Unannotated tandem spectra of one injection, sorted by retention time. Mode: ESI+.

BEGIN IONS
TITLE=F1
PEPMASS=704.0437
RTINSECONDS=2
602.0187 143
622.0269 140
644.0120 999
645.0029 203
646.0188 60
685.9717 43
END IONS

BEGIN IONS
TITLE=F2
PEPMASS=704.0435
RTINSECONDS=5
84.0809 73
602.0222 108
622.0293 62
644.0105 999
645.0176 182
END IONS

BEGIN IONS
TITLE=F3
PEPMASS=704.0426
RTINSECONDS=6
84.0809 65
602.0200 96
603.0358 67
622.0287 70
644.0108 999
645.0179 213
685.9653 51
END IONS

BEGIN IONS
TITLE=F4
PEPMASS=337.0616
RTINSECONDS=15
132.0031 536
138.0530 160
146.0191 410
175.0459 268
178.0082 264
189.0608 129
203.0773 374
204.0246 738
217.0561 133
221.0200 141
221.0506 142
233.0507 204
279.0569 878
337.0616 999
END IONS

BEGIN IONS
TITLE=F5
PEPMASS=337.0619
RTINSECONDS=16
132.0033 595
146.0193 548
169.0358 145
175.0451 262
178.0082 331
203.0760 386
204.0243 799
217.0540 133
221.0513 121
233.0498 291
235.0662 102
261.0438 158
279.0557 806
337.0612 999
END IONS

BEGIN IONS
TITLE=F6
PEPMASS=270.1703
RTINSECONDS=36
97.9929 56
98.0942 51
121.0662 48
131.0022 69
133.0647 102
140.0160 999
141.0195 84
166.0343 86
167.0727 81
175.0728 91
190.0188 159
208.0328 148
226.0411 147
270.1714 154
END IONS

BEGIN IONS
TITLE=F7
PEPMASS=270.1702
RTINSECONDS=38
105.0677 55
129.0672 55
133.0660 59
140.0160 999
141.0189 84
148.9892 59
149.0072 54
166.0326 177
168.9801 66
175.0767 54
190.0182 99
208.0302 186
226.0395 192
270.1721 146
END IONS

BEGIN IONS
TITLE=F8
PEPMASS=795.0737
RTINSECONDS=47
174.0520 163
644.0096 999
645.0076 107
705.9804 30
END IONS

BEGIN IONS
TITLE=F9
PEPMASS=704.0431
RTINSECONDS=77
602.0198 110
622.0311 41
644.0095 999
645.0114 168
END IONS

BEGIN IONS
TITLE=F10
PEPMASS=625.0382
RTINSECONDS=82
477.9892 41
540.0057 116
558.0180 41
622.0287 999
623.0319 196
END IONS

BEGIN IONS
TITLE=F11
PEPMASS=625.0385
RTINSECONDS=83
477.9893 50
540.0064 115
558.0165 39
622.0289 999
623.0320 197
END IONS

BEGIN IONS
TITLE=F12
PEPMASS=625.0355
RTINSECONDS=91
477.9891 44
540.0059 120
558.0172 39
622.0290 999
623.0322 181
END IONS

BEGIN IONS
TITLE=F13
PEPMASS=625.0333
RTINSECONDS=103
477.9896 44
540.0065 114
558.0170 38
622.0285 999
623.0316 182
END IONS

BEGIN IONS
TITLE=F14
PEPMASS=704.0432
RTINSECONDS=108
581.9980 41
602.0239 128
644.0090 999
645.0156 150
END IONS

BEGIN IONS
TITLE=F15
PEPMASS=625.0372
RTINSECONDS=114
477.9891 46
540.0064 126
558.0172 38
622.0287 999
623.0322 187
END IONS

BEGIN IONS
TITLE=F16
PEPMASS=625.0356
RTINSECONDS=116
477.9899 47
540.0067 118
558.0182 38
622.0292 999
623.0322 189
END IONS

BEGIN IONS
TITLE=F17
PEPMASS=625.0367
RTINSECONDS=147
477.9905 42
540.0063 116
558.0167 41
622.0289 999
623.0318 196
END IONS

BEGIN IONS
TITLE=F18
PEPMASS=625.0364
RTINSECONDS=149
477.9897 47
540.0065 110
558.0165 42
622.0287 999
623.0316 185
END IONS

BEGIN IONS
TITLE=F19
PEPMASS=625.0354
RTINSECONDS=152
477.9888 50
540.0070 124
558.0167 41
622.0291 999
623.0317 196
END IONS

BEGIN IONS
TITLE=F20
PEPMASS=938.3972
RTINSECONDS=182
226.1208 84
327.1678 82
364.1174 49
374.1384 66
391.1649 999
392.1664 127
435.1505 56
474.2066 46
538.1981 49
773.3634 50
874.4050 63
875.3937 63
920.3821 55
938.3994 379
END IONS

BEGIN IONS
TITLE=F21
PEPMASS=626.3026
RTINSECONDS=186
478.9970 39
540.0092 30
541.0098 101
559.0208 33
622.0325 57
623.0314 999
624.0347 276
END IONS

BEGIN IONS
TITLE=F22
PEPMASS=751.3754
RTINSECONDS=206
104.0530 36
112.0848 36
158.0907 41
175.1209 80
233.1000 34
259.1432 47
261.0909 165
276.1690 31
375.1843 33
500.2670 49
621.3326 58
621.8371 65
743.3640 32
751.3747 999
END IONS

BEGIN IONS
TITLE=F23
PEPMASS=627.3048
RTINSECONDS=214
86.0965 41
102.0546 48
120.0819 57
171.1154 74
175.1182 40
262.1538 34
300.1587 88
457.9959 49
477.9932 35
542.0088 131
560.0175 33
623.0357 70
624.0310 999
625.0352 227
END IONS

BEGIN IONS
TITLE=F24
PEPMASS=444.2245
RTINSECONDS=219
98.0957 37
116.1086 104
129.1019 68
141.0173 59
159.0811 87
176.1067 43
191.1068 94
201.1237 47
218.1552 52
226.1458 72
250.1807 60
268.1905 999
269.1944 182
444.2253 317
END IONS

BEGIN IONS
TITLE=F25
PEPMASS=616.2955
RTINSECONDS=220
141.0679 155
159.0779 200
187.0688 198
269.9315 169
331.9566 285
393.9723 366
413.9735 408
455.9856 350
458.1167 169
476.0045 159
477.9879 550
534.8086 183
540.0028 999
558.0154 337
END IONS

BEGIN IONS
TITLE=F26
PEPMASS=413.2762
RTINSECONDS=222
70.0660 105
86.0944 60
116.0720 34
129.1006 40
157.1323 115
183.1482 37
184.1555 38
185.1278 30
187.1447 40
229.1542 999
230.1566 162
END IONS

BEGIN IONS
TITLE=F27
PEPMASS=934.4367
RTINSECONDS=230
217.0817 345
288.1197 389
316.1158 366
385.1376 207
514.1795 274
532.1888 295
585.2166 281
603.2263 501
672.2463 434
690.2595 488
785.3313 586
786.3355 221
803.3407 407
934.4363 999
END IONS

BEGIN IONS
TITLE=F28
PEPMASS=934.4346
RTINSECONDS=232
217.0820 360
288.1180 425
316.1166 397
387.1516 263
417.1639 214
532.1883 433
585.2142 271
603.2261 641
672.2495 552
690.2552 543
691.2581 218
785.3340 485
803.3428 518
934.4377 999
END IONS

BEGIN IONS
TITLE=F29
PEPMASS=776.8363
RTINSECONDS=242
175.1196 412
230.0755 315
240.1356 474
246.1551 300
268.1274 331
333.1887 684
334.1867 263
337.1517 303
480.2563 905
481.2617 317
497.1986 531
684.3442 999
685.3489 476
741.2799 245
END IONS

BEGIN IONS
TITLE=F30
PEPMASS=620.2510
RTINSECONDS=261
269.9371 46
289.9435 61
331.9522 95
351.9601 70
393.9715 250
413.9773 125
415.9726 132
455.9885 159
457.9850 57
475.9944 210
477.9891 392
540.0057 999
541.0074 106
558.0176 348
END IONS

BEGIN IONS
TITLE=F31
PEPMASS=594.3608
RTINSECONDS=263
110.0714 371
111.0741 40
194.1290 623
195.1317 70
222.1239 999
223.1281 141
335.2066 174
392.2287 205
393.2361 47
505.3167 46
594.3572 97
END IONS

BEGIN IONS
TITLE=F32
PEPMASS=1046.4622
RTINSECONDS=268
263.1050 922
302.1499 170
350.1385 475
351.1380 162
449.2180 162
497.2154 142
536.2529 287
767.3502 160
780.3395 177
784.3638 306
798.3474 749
799.3544 331
800.3469 153
1046.4708 999
END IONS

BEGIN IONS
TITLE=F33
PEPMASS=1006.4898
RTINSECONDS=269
86.0965 134
110.0722 112
155.0825 126
263.1396 486
367.2335 251
395.2289 200
464.2155 138
731.8370 207
732.3391 201
808.8766 557
809.3791 550
809.8839 241
810.3796 120
1006.4876 999
END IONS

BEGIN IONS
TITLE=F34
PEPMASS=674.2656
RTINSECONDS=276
153.9996 142
159.1159 153
161.1299 118
325.2164 240
327.2329 664
328.2357 154
359.2041 999
360.2077 232
361.2031 221
480.2242 531
481.2206 184
498.2336 252
499.2354 205
674.2646 156
END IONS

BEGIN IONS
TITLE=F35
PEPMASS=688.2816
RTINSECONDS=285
88.0230 61
134.0269 999
135.0282 48
327.2290 77
343.2072 47
361.2178 75
512.2487 115
513.2533 43
602.0300 31
622.0380 37
688.2780 111
END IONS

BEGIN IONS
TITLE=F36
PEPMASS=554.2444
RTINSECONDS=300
536.2331 145
554.2461 999
END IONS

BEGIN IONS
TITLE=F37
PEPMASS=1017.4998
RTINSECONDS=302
120.0798 123
246.1232 701
274.1182 999
275.1228 257
277.1210 135
383.1797 182
421.1883 338
550.2299 227
551.2292 123
569.2338 600
570.2293 162
765.3536 535
766.3573 287
836.3893 151
END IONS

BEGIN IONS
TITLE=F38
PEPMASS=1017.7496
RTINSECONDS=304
187.0874 210
246.1227 759
274.1178 999
275.1194 147
277.1170 209
304.1323 161
383.1807 205
421.1862 265
550.2231 216
552.2056 159
569.2330 865
570.2320 398
765.3558 582
766.3533 269
END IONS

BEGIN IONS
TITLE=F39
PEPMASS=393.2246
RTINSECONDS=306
255.1251 138
256.0929 260
269.1010 98
283.1208 703
284.1286 236
288.0839 103
299.1143 684
300.1171 212
311.1526 199
316.1179 108
335.0721 203
364.1078 999
365.1065 153
393.2260 192
END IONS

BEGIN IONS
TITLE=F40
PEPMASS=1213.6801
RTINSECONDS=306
143.0543 37
169.1328 89
197.1285 39
357.2159 38
381.2119 47
382.2188 41
395.2303 57
492.2831 55
510.2558 65
563.3624 44
591.3454 65
623.3432 64
819.4659 71
1213.6840 999
END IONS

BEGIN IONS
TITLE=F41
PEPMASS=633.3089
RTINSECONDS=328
181.0109 51
199.0221 333
281.2455 999
282.2500 152
382.3213 46
457.2765 683
458.2827 126
633.3102 140
END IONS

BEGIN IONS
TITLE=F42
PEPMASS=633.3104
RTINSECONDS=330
162.9998 55
181.0087 62
199.0222 380
217.0319 46
281.2461 999
282.2504 142
382.3214 136
399.3288 40
400.3304 90
457.2780 559
458.2820 128
459.2829 62
539.2548 44
633.3052 117
END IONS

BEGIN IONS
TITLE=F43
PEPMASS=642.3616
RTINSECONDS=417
122.0609 69
140.0701 63
152.0707 175
188.0916 399
206.1040 91
220.0360 72
294.0728 74
339.2896 999
340.2933 227
540.3129 141
558.3196 339
559.3235 108
588.3248 66
606.3395 63
END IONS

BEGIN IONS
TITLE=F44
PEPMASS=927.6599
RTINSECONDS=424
317.1788 316
318.1824 70
335.1899 999
336.1927 178
341.2077 71
353.2000 897
354.2043 177
371.2103 158
595.4038 588
596.4061 230
613.4138 314
614.4177 123
631.4237 302
632.4269 127
END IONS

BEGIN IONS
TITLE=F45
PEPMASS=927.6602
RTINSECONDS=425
317.1790 347
318.1828 62
335.1898 999
336.1931 200
341.2076 67
353.2003 844
354.2036 184
371.2108 117
595.4033 563
596.4072 214
613.4138 271
614.4157 106
631.4233 268
632.4258 120
END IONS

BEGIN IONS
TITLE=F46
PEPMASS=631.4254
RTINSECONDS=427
188.0909 32
317.1780 364
318.1819 85
333.2029 44
335.1898 999
336.1936 208
353.2003 793
354.2021 162
371.2090 33
595.4026 32
END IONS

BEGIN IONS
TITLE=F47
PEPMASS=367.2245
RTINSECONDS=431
119.0844 209
132.0801 161
145.0972 154
146.0969 315
171.0337 146
181.0963 189
183.1162 176
188.1040 154
283.1217 169
349.2113 335
350.2186 150
365.2125 297
365.2693 198
367.2210 999
END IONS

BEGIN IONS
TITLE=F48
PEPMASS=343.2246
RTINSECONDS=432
91.0550 541
95.0166 306
95.0841 333
119.0859 397
131.0860 326
143.0877 343
162.0934 410
164.1074 676
192.1020 521
284.2387 326
298.2550 999
326.2429 935
341.1821 293
343.2207 548
END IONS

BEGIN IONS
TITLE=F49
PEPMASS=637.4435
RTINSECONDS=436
317.2092 999
318.2125 212
319.2175 36
325.2141 39
341.2090 89
343.2244 291
344.2285 66
END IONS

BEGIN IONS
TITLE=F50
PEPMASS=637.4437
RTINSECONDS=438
317.2089 999
318.2126 183
341.2093 279
342.2127 62
343.2239 147
344.2265 33
END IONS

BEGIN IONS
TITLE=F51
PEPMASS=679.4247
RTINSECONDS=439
341.1792 625
342.1836 136
357.1735 89
359.1897 999
360.1937 222
361.1967 34
363.1896 49
365.1876 43
375.1844 135
376.1901 33
377.2007 339
378.2014 59
END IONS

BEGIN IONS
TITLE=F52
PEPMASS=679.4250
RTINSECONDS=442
341.1795 819
342.1816 215
343.1932 79
351.1893 38
359.1896 999
360.1925 203
361.2044 145
367.1928 31
369.1964 33
377.2008 193
378.2011 59
379.2155 72
385.2052 40
END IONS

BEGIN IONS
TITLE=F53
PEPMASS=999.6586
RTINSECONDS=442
341.1794 409
342.1835 85
359.1898 999
360.1954 167
361.2052 163
362.2072 44
369.1964 75
377.2006 353
378.2028 85
379.2141 84
385.2044 53
661.4116 84
679.4244 129
680.4252 58
END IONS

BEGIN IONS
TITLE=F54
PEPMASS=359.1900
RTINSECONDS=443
71.9515 66
95.0856 52
105.0009 59
110.9763 63
151.0067 64
196.0413 61
209.0528 136
210.0586 66
227.0574 97
341.1779 999
342.1834 148
343.1942 257
344.1964 92
359.1887 650
END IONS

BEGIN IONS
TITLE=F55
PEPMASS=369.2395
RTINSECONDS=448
91.0542 680
100.9729 326
105.0718 309
143.0854 424
146.0998 592
158.0915 326
159.1167 424
174.1303 322
220.1309 330
283.2649 301
327.1811 322
352.2184 294
367.2227 999
369.2369 645
END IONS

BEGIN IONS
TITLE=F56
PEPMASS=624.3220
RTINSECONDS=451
283.0192 41
341.3057 36
477.9887 43
540.0067 127
558.0172 36
622.0292 999
END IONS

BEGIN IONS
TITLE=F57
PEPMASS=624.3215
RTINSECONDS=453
477.9899 45
540.0063 114
558.0171 36
622.0286 999
END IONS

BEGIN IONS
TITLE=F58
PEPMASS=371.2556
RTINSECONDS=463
81.0723 586
91.0544 417
93.0708 471
117.0725 409
131.0837 519
133.0996 484
157.1008 546
171.1142 457
202.1286 999
298.9865 355
331.2695 369
END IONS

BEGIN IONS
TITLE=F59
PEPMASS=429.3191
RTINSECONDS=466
157.0011 24
261.1306 27
369.2177 51
373.2316 37
387.2200 51
393.2346 112
394.2427 33
429.3204 999
END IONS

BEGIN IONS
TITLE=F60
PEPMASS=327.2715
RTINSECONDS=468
77.0071 295
105.0709 196
141.0709 247
145.1040 221
149.1243 217
155.0816 179
185.1311 188
186.2210 999
225.1258 175
327.2679 166
END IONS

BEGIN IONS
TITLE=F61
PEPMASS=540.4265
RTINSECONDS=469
102.0890 87
123.1165 210
283.2630 360
340.3229 999
341.3248 188
540.4299 370
END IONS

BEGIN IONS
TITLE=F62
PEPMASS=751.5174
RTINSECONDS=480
343.2332 38
485.2732 41
751.5180 999
END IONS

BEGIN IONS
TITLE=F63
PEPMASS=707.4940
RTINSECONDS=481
306.7668 26
359.1890 41
707.4943 999
END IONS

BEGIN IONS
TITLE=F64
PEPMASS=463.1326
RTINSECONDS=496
149.0451 169
207.0314 212
223.0635 769
224.0646 111
225.0441 999
226.0433 178
227.0371 111
281.0489 405
282.0504 134
285.0114 99
299.0631 970
300.0652 259
301.0621 229
355.0719 107
END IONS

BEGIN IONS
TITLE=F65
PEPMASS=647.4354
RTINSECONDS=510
343.1945 999
344.1988 224
345.1973 38
361.2056 331
362.2087 66
END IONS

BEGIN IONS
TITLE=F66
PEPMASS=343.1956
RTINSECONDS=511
71.9507 64
77.0055 54
110.9743 60
123.0125 54
229.0757 44
343.1949 999
END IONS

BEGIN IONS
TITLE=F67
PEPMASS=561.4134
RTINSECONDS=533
187.1485 13
282.2836 14
337.2318 32
338.2365 14
339.2439 18
525.3019 18
543.3952 14
558.3906 18
558.4569 15
559.1379 45
559.3535 17
559.4055 92
561.4135 999
END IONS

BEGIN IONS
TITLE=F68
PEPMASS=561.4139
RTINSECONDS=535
281.1741 39
283.1848 37
339.2531 45
559.1313 999
559.4040 92
561.4124 651
END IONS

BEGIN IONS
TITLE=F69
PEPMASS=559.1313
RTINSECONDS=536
223.0641 47
224.0671 31
225.0422 30
227.0449 31
281.0511 48
283.1909 33
287.0073 51
300.0610 48
301.0572 42
356.0738 31
357.0696 63
358.0702 28
557.3845 32
559.1301 999
END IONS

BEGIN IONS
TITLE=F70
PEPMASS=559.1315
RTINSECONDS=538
80.9492 40
225.0614 65
285.0100 37
301.0584 64
335.2198 104
337.2368 108
339.2504 106
343.2232 84
357.0720 43
361.2317 107
557.3779 138
559.1311 999
END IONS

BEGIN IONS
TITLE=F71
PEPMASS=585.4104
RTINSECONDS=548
287.1576 65
305.1687 49
361.2327 999
362.2383 225
475.9956 48
558.0172 123
END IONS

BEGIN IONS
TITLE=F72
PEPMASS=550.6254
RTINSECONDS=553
184.8866 52
307.2541 54
515.3154 79
550.6336 999
END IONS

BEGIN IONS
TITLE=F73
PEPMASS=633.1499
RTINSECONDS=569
223.0630 42
224.0633 21
225.0426 33
285.0077 28
286.0154 18
287.0086 29
301.0588 33
355.0685 48
356.0696 70
357.0669 89
358.0654 23
359.0315 20
373.0981 23
633.1516 999
END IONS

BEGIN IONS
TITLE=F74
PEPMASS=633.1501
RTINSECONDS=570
223.0630 50
224.0609 29
225.0441 58
285.0114 31
286.0084 25
287.0063 29
299.0729 29
300.0611 41
301.0597 46
355.0699 55
356.0673 41
357.0686 109
358.0689 49
633.1495 999
END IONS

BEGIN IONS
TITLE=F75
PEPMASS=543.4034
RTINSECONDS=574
137.0573 44
165.0915 108
184.8898 71
261.1437 138
284.2609 54
543.4041 999
END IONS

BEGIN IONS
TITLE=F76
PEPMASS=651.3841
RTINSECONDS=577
132.9843 66
159.0015 31
184.8922 38
221.0041 27
223.0204 46
391.1970 29
613.4509 35
651.3860 999
END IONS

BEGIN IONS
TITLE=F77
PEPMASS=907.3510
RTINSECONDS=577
283.0179 9
485.1847 9
515.1837 8
516.1993 9
651.3907 19
886.3760 14
887.3735 10
907.3521 999
END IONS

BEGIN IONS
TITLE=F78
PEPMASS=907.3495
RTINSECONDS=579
184.8950 34
651.3884 84
652.3760 47
907.3492 999
END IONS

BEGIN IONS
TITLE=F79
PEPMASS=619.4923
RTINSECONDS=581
289.9430 71
331.9553 98
351.9595 67
393.9708 208
413.9776 116
415.9731 140
455.9869 167
475.9925 182
477.9897 348
540.0065 999
541.0096 96
558.0173 294
617.4794 68
619.4911 90
END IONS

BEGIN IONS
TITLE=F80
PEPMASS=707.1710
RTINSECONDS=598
223.0598 36
224.0703 31
299.0627 40
301.0610 51
355.0664 47
356.0662 54
357.0701 62
358.0710 28
361.0257 59
371.0998 25
373.0987 40
431.0890 40
705.5323 58
707.1688 999
END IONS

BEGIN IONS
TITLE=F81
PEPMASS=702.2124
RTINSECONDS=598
223.0627 336
281.0520 148
285.0109 250
286.0102 98
299.0616 461
301.0598 129
341.0184 103
355.0699 999
356.0711 328
357.0669 171
359.0284 385
360.0273 108
371.1013 271
429.0883 277
END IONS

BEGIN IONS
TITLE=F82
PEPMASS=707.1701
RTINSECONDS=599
223.0635 44
224.0637 27
225.0549 27
286.0107 27
299.0644 42
301.0604 28
355.0692 74
356.0705 51
357.0710 82
359.0272 23
361.0255 49
372.1065 27
431.0875 24
707.1684 999
END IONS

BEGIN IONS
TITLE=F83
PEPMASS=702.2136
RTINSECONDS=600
223.0643 434
225.0414 118
281.0502 134
285.0107 193
299.0620 366
341.0173 184
355.0704 999
356.0708 302
357.0688 207
359.0305 345
360.0295 128
361.0305 104
371.1007 170
429.0894 227
END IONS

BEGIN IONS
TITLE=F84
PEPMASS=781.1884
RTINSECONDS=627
223.0652 64
285.0130 43
299.0628 75
300.0637 44
355.0688 132
356.0689 92
357.0686 152
359.0268 46
361.0325 53
371.1024 40
372.1019 43
373.0990 70
431.0868 47
781.1884 999
END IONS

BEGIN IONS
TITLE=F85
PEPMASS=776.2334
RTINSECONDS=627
223.0645 300
225.0433 169
281.0514 151
285.0109 207
299.0614 321
341.0155 121
355.0704 999
356.0710 360
357.0676 214
359.0288 351
360.0282 125
371.1009 381
372.1042 152
429.0891 227
END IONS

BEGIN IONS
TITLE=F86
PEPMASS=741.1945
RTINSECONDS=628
147.0671 175
149.0446 361
167.0550 308
221.0828 145
239.0934 342
281.0506 355
299.0619 999
300.0616 274
341.0210 202
355.0687 232
359.0287 419
360.0293 187
415.0329 253
416.0350 158
END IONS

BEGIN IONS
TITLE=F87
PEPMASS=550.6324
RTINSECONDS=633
142.9377 257
210.1791 61
313.1822 67
494.0072 44
550.6264 999
END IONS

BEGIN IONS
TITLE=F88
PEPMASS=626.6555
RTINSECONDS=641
190.9019 67
355.0763 55
476.9944 41
477.9930 48
478.9946 63
479.9910 41
540.0088 63
541.0096 107
542.0031 72
559.0198 66
622.0294 45
623.0317 999
624.0326 876
625.0368 108
END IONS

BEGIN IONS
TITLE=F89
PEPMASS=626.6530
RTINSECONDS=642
190.9013 77
223.0594 47
299.0619 47
331.9548 66
355.0724 101
456.9946 48
478.9891 73
541.0086 120
542.0101 94
559.0159 60
622.0347 63
623.0303 996
624.0349 999
625.0343 118
END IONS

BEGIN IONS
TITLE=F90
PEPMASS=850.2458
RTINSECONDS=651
223.0642 214
281.0540 107
285.0081 136
297.0812 123
299.0612 321
355.0698 999
356.0713 341
357.0688 153
359.0265 245
360.0284 103
371.1019 322
372.1023 113
429.0905 211
445.1231 136
END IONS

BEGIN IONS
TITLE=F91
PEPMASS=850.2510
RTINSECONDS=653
223.0639 228
281.0516 114
285.0103 147
299.0623 285
300.0624 100
341.0181 111
355.0706 999
356.0717 339
357.0696 174
359.0299 285
371.1008 389
372.1020 127
429.0895 205
445.1189 106
END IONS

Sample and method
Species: Homo sapiens
MS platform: maXis
Material: blood plasma
Clinical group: HIV-, Never MDD
Dataset: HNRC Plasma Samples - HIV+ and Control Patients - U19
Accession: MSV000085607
